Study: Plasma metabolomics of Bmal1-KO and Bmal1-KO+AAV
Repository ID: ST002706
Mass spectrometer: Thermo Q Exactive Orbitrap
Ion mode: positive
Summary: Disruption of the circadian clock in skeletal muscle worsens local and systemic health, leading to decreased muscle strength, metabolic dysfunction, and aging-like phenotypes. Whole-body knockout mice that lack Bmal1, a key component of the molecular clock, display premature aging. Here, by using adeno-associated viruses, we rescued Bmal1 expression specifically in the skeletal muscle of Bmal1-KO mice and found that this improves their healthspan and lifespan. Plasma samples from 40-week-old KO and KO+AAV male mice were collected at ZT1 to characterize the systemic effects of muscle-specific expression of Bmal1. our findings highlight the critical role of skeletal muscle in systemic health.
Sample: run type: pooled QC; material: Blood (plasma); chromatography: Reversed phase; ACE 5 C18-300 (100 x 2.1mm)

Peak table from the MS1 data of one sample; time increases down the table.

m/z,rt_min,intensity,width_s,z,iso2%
119.090,0.07,1.7e5,36,-,-
73.532,0.07,1.7e5,1,-,-
307.095,0.07,1.6e5,1,-,-
125.964,0.07,1.4e5,4,-,-
170.469,0.07,1.2e5,1,-,-
145.468,0.07,8.3e4,1,-,-
346.008,0.07,7.7e4,1,-,-
136.462,0.07,7.5e4,1,-,-
165.983,0.08,2.8e5,4,-,-
149.956,0.08,2.6e5,1,-,-
208.943,0.08,2.5e5,2,-,-
178.990,0.08,1.9e5,5,-,-
249.969,0.08,1.4e5,1,-,-
197.992,0.08,1.4e5,2,-,-
258.886,0.08,1.1e5,1,-,-
214.003,0.08,1.1e5,2,-,-
275.888,0.08,1.0e5,2,-,-
303.883,0.08,9.3e4,2,-,-
126.955,0.08,7.5e4,13,-,-
284.910,0.08,6.5e4,1,-,-
278.897,0.08,5.1e4,1,-,-
190.987,0.08,3.5e4,2,-,-
249.956,0.08,3.3e4,3,-,-
189.979,0.08,2.8e4,1,-,-
226.954,0.08,1.4e5,4,-,-
236.938,0.08,1.2e5,29,-,-
167.998,0.08,9.8e4,3,-,-
133.974,0.08,5.8e4,3,-,-
190.003,0.08,5.7e4,3,-,-
170.487,0.08,5.6e4,2,-,-
199.029,0.08,5.0e4,2,-,-
253.907,0.08,4.9e4,1,-,-
235.959,0.08,3.8e4,5,-,-
149.977,0.08,3.8e4,5,-,-
179.990,0.08,3.7e4,5,-,-
184.961,0.08,3.6e4,30,-,-
204.985,0.08,3.3e4,4,-,-
135.970,0.08,3.3e4,3,-,-
126.972,0.09,1.2e5,9,-,-
227.982,0.09,5.6e4,3,-,-
91.543,0.11,3.0e4,6,-,-
144.065,0.11,7.5e4,12,-,-
234.133,0.11,3.1e4,20,-,-
232.979,0.11,3.0e4,13,-,-
145.049,0.12,1.0e5,19,-,-
151.096,0.12,3.2e4,30,-,-
104.071,0.12,6.5e4,18,-,-
84.045,0.12,4.6e4,35,-,-
179.493,0.13,3.8e4,14,-,-
202.987,0.13,3.6e4,7,-,-
125.096,0.14,2.9e5,35,1,-
142.961,0.14,6.9e4,3,-,-
136.075,0.14,3.3e4,3,-,-
149.096,0.15,6.7e4,33,-,-
100.025,0.15,4.1e4,6,-,-
147.080,0.15,3.6e4,34,-,-
113.060,0.15,2.9e5,35,1,-
169.085,0.15,8.9e4,32,-,-
119.086,0.15,8.0e4,32,-,-
140.115,0.15,5.5e4,32,-,-
149.117,0.15,4.3e4,30,-,-
120.056,0.15,3.1e4,25,-,-
142.094,0.15,2.8e4,26,-,-
117.055,0.16,1.4e5,35,-,-
137.060,0.16,1.3e5,35,-,-
136.021,0.16,1.2e5,36,-,-
131.070,0.16,9.2e4,31,-,-
114.055,0.16,6.4e4,32,-,-
171.174,0.16,5.6e4,36,-,-
102.055,0.16,5.2e4,27,-,-
144.110,0.16,5.1e4,18,-,-
90.055,0.16,4.4e4,35,-,-
133.065,0.16,4.2e4,31,-,-
154.094,0.16,2.8e4,30,-,-
183.080,0.16,1.3e5,35,-,-
99.056,0.16,6.7e4,41,-,-
167.143,0.16,5.0e4,31,-,-
163.060,0.16,3.1e4,30,-,-
118.050,0.16,3.0e4,28,-,-
108.045,0.16,3.0e4,19,-,-
88.048,0.16,2.9e4,30,-,-
153.054,0.17,2.1e5,23,-,-
159.065,0.17,1.1e5,35,-,-
83.050,0.17,7.6e4,36,-,-
133.086,0.17,5.2e4,30,-,-
195.174,0.17,4.5e4,31,-,-
183.174,0.17,3.9e4,32,-,-
163.075,0.17,8.2e4,35,-,-
122.060,0.17,6.9e4,32,-,-
99.044,0.18,3.2e5,35,-,-
103.039,0.18,2.2e5,35,-,-
135.101,0.18,1.8e5,35,-,-
171.100,0.18,1.2e5,36,-,-
139.075,0.18,1.2e5,36,-,-
142.961,0.18,7.8e4,3,-,-
88.040,0.18,5.9e4,31,-,-
173.117,0.18,4.3e4,31,-,-
157.083,0.19,2.6e5,31,1,-
125.060,0.19,1.8e5,35,-,-
169.122,0.19,1.8e5,32,-,-
85.065,0.19,1.8e5,35,-,-
139.039,0.19,1.5e5,34,-,-
215.164,0.19,1.3e5,35,-,-
146.961,0.19,1.3e5,30,-,-
97.065,0.19,1.2e5,35,-,-
155.070,0.19,7.6e4,31,-,-
167.070,0.19,6.4e4,31,-,-
195.101,0.19,6.0e4,32,-,-
102.063,0.19,4.6e4,25,-,-
211.096,0.19,3.6e4,29,-,-
195.137,0.19,3.3e4,31,-,-
199.095,0.19,3.3e4,30,-,-
239.088,0.19,1.3e5,39,-,-
159.101,0.19,5.6e4,29,-,-
163.132,0.19,5.4e4,34,-,-
214.089,0.19,5.2e4,36,-,-
209.116,0.19,3.0e4,30,-,-
167.106,0.20,1.4e5,35,1,-
165.054,0.21,3.1e4,29,-,-
171.063,0.21,2.9e4,30,-,-
193.158,0.21,4.4e4,32,-,-
76.040,0.21,3.6e4,32,-,-
211.169,0.22,4.7e4,36,-,-
193.083,0.22,3.6e4,29,-,-
163.965,0.22,3.3e5,26,-,-
158.972,0.22,2.1e5,4,-,-
257.146,0.22,7.2e4,24,-,-
117.980,0.22,6.6e4,28,-,-
114.956,0.22,5.8e4,12,-,-
169.158,0.22,4.7e4,32,-,-
165.962,0.22,3.8e4,23,-,-
146.125,0.22,3.1e4,30,-,-
120.044,0.22,3.1e4,28,-,-
169.047,0.22,3.1e4,21,-,-
119.975,0.22,3.0e4,27,-,-
143.070,0.23,8.3e4,35,-,-
142.961,0.23,6.9e4,11,-,-
181.122,0.23,5.8e4,31,-,-
223.132,0.23,3.9e4,29,-,-
148.039,0.23,1.3e5,32,-,-
85.029,0.23,1.9e5,34,-,-
75.027,0.23,8.1e4,31,-,-
125.023,0.23,5.3e4,30,-,-
251.163,0.23,3.4e4,31,-,-
81.045,0.23,2.9e4,30,-,-
135.044,0.24,4.8e4,33,-,-
113.035,0.24,2.9e4,31,-,-
75.045,0.24,8.7e4,30,-,-
254.948,0.24,4.3e4,29,-,-
127.039,0.25,9.0e4,33,-,-
197.117,0.25,3.5e4,31,-,-
103.076,0.25,2.3e5,26,-,-
82.027,0.25,7.0e4,24,-,-
100.040,0.25,6.9e4,33,-,-
201.972,0.25,3.9e4,29,-,-
109.029,0.25,3.2e4,29,-,-
159.138,0.26,1.5e5,31,-,-
83.086,0.26,1.1e5,35,-,-
93.037,0.26,1.0e5,24,-,-
81.070,0.26,1.3e5,35,-,-
119.034,0.26,6.8e4,29,-,-
124.047,0.26,6.6e4,26,-,-
197.153,0.26,6.6e4,36,-,-
117.091,0.27,2.8e5,31,-,-
163.111,0.27,2.8e5,31,-,-
89.060,0.27,2.6e5,32,-,-
151.111,0.27,2.0e5,35,-,-
105.034,0.27,1.3e5,35,-,-
107.951,0.27,1.2e5,36,-,-
95.086,0.27,1.1e5,35,-,-
163.940,0.27,1.1e5,32,-,-
149.059,0.27,9.2e4,36,-,-
161.096,0.27,8.1e4,32,-,-
73.029,0.27,6.9e4,31,-,-
79.055,0.27,6.6e4,33,-,-
209.153,0.27,6.2e4,30,-,-
125.960,0.27,5.4e4,22,-,-
185.189,0.27,5.3e4,31,-,-
167.055,0.27,4.9e4,29,-,-
183.138,0.27,4.9e4,35,-,-
177.089,0.27,3.7e4,30,-,-
115.095,0.27,3.5e4,32,-,-
151.148,0.27,3.4e4,30,-,-
181.158,0.27,3.4e4,30,-,-
156.110,0.27,3.3e4,25,-,-
135.945,0.27,2.8e5,31,-,-
179.106,0.27,1.0e5,31,-,-
107.086,0.27,9.0e4,35,-,-
181.085,0.27,6.3e4,31,-,-
213.922,0.27,5.8e4,23,-,-
95.049,0.27,5.3e4,31,-,-
110.105,0.27,3.1e4,19,-,-
149.940,0.27,3.0e4,27,-,-
239.161,0.28,1.2e5,37,-,-
153.955,0.28,1.1e5,23,-,-
141.055,0.28,6.2e4,31,-,-
113.023,0.28,5.8e4,31,-,-
133.101,0.28,4.3e4,34,-,-
207.174,0.28,1.2e5,35,-,-
151.074,0.28,8.1e4,31,-,-
223.169,0.28,6.1e4,34,-,-
85.102,0.28,5.1e4,34,-,-
124.040,0.28,3.2e4,30,-,-
145.122,0.29,3.1e5,34,-,-
131.106,0.29,1.4e5,31,-,-
97.101,0.29,8.6e4,34,-,-
193.120,0.29,4.4e4,29,-,-
165.090,0.29,1.3e5,51,-,-
225.148,0.29,4.1e4,31,-,-
299.061,0.29,2.9e4,28,-,-
115.039,0.30,1.1e5,34,-,-
89.071,0.30,3.5e4,32,-,-
136.953,0.30,2.9e4,8,-,-
237.146,0.32,6.4e4,30,-,-
173.079,0.33,5.3e4,31,-,-
179.069,0.33,4.1e4,29,-,-
101.024,0.33,3.6e4,27,-,-
135.117,0.34,9.1e4,35,-,-
87.081,0.34,7.8e4,34,-,-
200.972,0.35,2.6e5,36,-,-
109.065,0.35,9.4e4,36,-,-
199.205,0.35,4.4e4,32,-,-
201.184,0.35,3.1e4,28,-,-
105.070,0.37,3.9e4,35,-,-
90.020,0.37,3.0e4,26,-,-
83.022,0.40,2.4e5,25,-,-
167.034,0.42,2.9e4,28,-,-
158.972,0.43,6.6e4,10,-,-
142.961,0.44,6.2e4,5,-,-
231.933,0.45,3.2e4,22,-,-
98.984,0.46,7.2e4,32,-,-
177.054,0.46,7.0e4,36,-,-
235.205,0.46,4.4e4,36,-,-
136.953,0.46,2.9e4,6,-,-
181.950,0.47,4.2e4,24,-,-
223.095,0.47,4.2e4,31,-,-
224.127,0.47,3.0e4,31,-,-
142.961,0.48,5.4e4,6,-,-
130.016,0.54,1.4e5,24,-,-
217.158,0.57,3.2e4,30,-,-
171.034,0.57,6.7e4,3,-,-
71.086,0.57,4.3e4,34,-,-
234.951,0.58,1.6e5,3,-,-
106.008,0.58,1.5e5,3,-,-
139.029,0.58,1.0e5,2,-,-
194.966,0.58,1.0e5,2,-,-
372.101,0.58,9.4e4,33,-,-
124.019,0.58,7.4e4,2,-,-
445.119,0.58,7.3e4,35,-,-
209.005,0.58,7.0e4,3,-,-
138.034,0.58,6.7e4,3,-,-
171.026,0.58,6.0e4,3,-,-
139.018,0.58,5.6e4,3,-,-
158.999,0.58,5.6e4,3,-,-
181.050,0.58,5.0e4,3,-,-
161.002,0.58,5.0e4,3,-,-
185.968,0.58,4.9e4,2,-,-
223.919,0.58,4.8e4,2,-,-
329.004,0.58,4.6e4,32,-,-
204.966,0.58,4.5e4,31,-,-
174.033,0.58,4.2e4,2,-,-
166.028,0.58,4.2e4,2,-,-
252.961,0.58,3.7e4,2,-,-
167.977,0.58,3.5e4,28,-,-
138.986,0.58,3.1e4,27,-,-
189.127,0.58,3.1e4,30,-,-
520.139,0.58,3.0e4,29,-,-
156.974,0.58,2.8e5,2,-,-
207.985,0.58,2.7e5,3,-,-
116.976,0.58,2.1e5,2,-,-
88.981,0.58,1.8e5,2,-,-
179.013,0.58,1.8e5,3,-,-
212.964,0.58,1.5e5,3,-,-
149.014,0.58,1.3e5,2,-,-
181.010,0.58,1.3e5,3,-,-
202.979,0.58,1.2e5,2,-,-
225.995,0.58,9.6e4,3,-,-
134.003,0.58,9.5e4,2,-,-
165.033,0.58,8.4e4,3,-,-
147.023,0.58,7.4e4,2,-,-
204.026,0.58,7.0e4,3,-,-
163.017,0.58,6.5e4,3,-,-
272.942,0.58,6.4e4,2,-,-
137.039,0.58,6.2e4,2,-,-
162.034,0.58,5.7e4,2,-,-
121.021,0.58,5.6e4,2,-,-
134.039,0.58,5.5e4,2,-,-
159.963,0.58,5.4e4,1,-,-
251.914,0.58,5.3e4,2,-,-
235.075,0.58,5.0e4,2,-,-
114.073,0.58,4.4e4,35,-,-
131.005,0.58,4.2e4,3,-,-
205.085,0.58,4.2e4,31,-,-
189.006,0.58,3.9e4,2,-,-
446.120,0.58,3.8e4,34,-,-
99.012,0.58,3.6e4,1,-,-
161.049,0.58,3.5e4,2,-,-
250.955,0.58,1.6e5,2,-,-
172.018,0.58,1.6e5,2,-,-
179.990,0.58,1.5e5,3,-,-
121.008,0.58,1.4e5,3,-,-
144.023,0.58,1.2e5,2,-,-
149.002,0.58,9.2e4,3,-,-
199.029,0.58,5.9e4,2,-,-
162.981,0.58,5.4e4,2,-,-
177.033,0.58,5.1e4,2,-,-
300.936,0.58,4.9e4,2,-,-
328.945,0.58,4.5e4,2,-,-
207.080,0.58,4.2e4,2,-,-
162.045,0.58,3.7e4,2,-,-
205.028,0.58,3.5e4,2,-,-
199.000,0.58,3.3e4,2,-,-
213.221,0.58,3.2e4,31,-,-
119.040,0.58,3.0e4,1,-,-
193.028,0.59,9.6e4,2,-,-
167.024,0.59,4.1e4,2,-,-
85.085,0.59,3.6e4,31,-,-
194.042,0.59,3.3e4,2,-,-
246.052,0.59,8.4e4,3,-,-
274.047,0.59,9.0e4,3,-,-
436.341,0.60,5.3e4,3,-,-
91.055,0.61,3.1e5,35,-,-
88.525,0.61,1.6e5,3,-,-
111.995,0.61,1.0e5,3,-,-
101.096,0.61,7.7e4,32,-,-
231.970,0.61,6.5e4,2,-,-
95.031,0.61,6.3e4,3,-,-
218.110,0.61,3.9e4,32,-,-
164.115,0.61,3.7e4,30,-,-
111.039,0.61,3.4e4,1,-,-
102.034,0.61,3.3e5,2,-,-
224.956,0.61,1.9e5,3,-,-
142.960,0.61,1.7e5,3,-,-
119.482,0.61,1.0e5,2,-,-
279.158,0.61,9.7e4,36,-,-
135.994,0.61,5.5e4,3,-,-
93.070,0.61,5.0e4,35,-,-
327.007,0.61,4.9e4,35,-,-
100.033,0.61,2.4e5,3,-,-
125.486,0.61,1.3e5,4,-,-
88.521,0.61,1.3e5,2,-,-
72.010,0.61,8.6e4,2,-,-
132.998,0.62,3.1e5,3,-,-
200.912,0.62,2.6e5,2,-,-
129.979,0.62,2.2e5,2,-,-
105.476,0.62,1.6e5,2,-,-
222.929,0.62,1.5e5,2,-,-
196.961,0.62,1.4e5,3,-,-
130.994,0.62,1.3e5,2,-,-
86.026,0.62,1.2e5,2,-,-
82.014,0.62,1.1e5,3,-,-
139.999,0.62,1.1e5,3,-,-
214.917,0.62,9.5e4,2,-,-
128.487,0.62,9.5e4,3,-,-
247.943,0.62,8.6e4,5,-,-
161.011,0.62,8.0e4,5,-,-
137.496,0.62,7.7e4,3,-,-
108.053,0.62,7.2e4,33,-,-
190.944,0.62,6.6e4,3,-,-
100.029,0.62,6.4e4,3,-,-
123.014,0.62,6.4e4,3,-,-
312.859,0.62,6.3e4,1,-,-
96.531,0.62,5.8e4,3,-,-
101.991,0.62,4.9e4,2,-,-
318.876,0.62,4.9e4,1,-,-
110.477,0.62,4.9e4,2,-,-
174.991,0.62,4.4e4,3,-,-
110.480,0.62,3.5e5,2,-,-
153.908,0.62,3.4e5,2,-,-
146.029,0.62,3.4e5,3,1,16
156.014,0.62,2.7e5,3,-,-
88.465,0.62,2.6e5,2,-,-
115.982,0.62,2.3e5,3,-,-
178.901,0.62,2.3e5,2,-,-
96.471,0.62,2.0e5,2,-,-
132.902,0.62,2.0e5,2,-,-
138.497,0.62,1.9e5,2,-,-
83.536,0.62,1.8e5,3,-,-
129.492,0.62,1.8e5,2,-,-
151.907,0.62,1.8e5,2,-,-
77.958,0.62,1.6e5,3,-,-
70.515,0.62,1.6e5,2,-,-
100.025,0.62,1.5e5,2,-,-
137.997,0.62,1.5e5,3,-,-
91.025,0.62,1.4e5,3,-,-
162.007,0.62,1.4e5,3,-,-
208.954,0.62,1.2e5,2,-,-
97.534,0.62,1.2e5,3,-,-
221.927,0.62,1.1e5,2,-,-
217.988,0.62,1.1e5,2,-,-
153.948,0.62,1.1e5,2,-,-
134.996,0.62,1.0e5,2,-,-
216.967,0.62,9.8e4,2,-,-
288.927,0.62,9.7e4,2,-,-
88.953,0.62,9.3e4,2,-,-
71.050,0.62,9.2e4,35,-,-
91.524,0.62,8.8e4,2,-,-
220.928,0.62,8.8e4,2,-,-
173.929,0.62,8.7e4,2,-,-
107.974,0.62,8.4e4,2,-,-
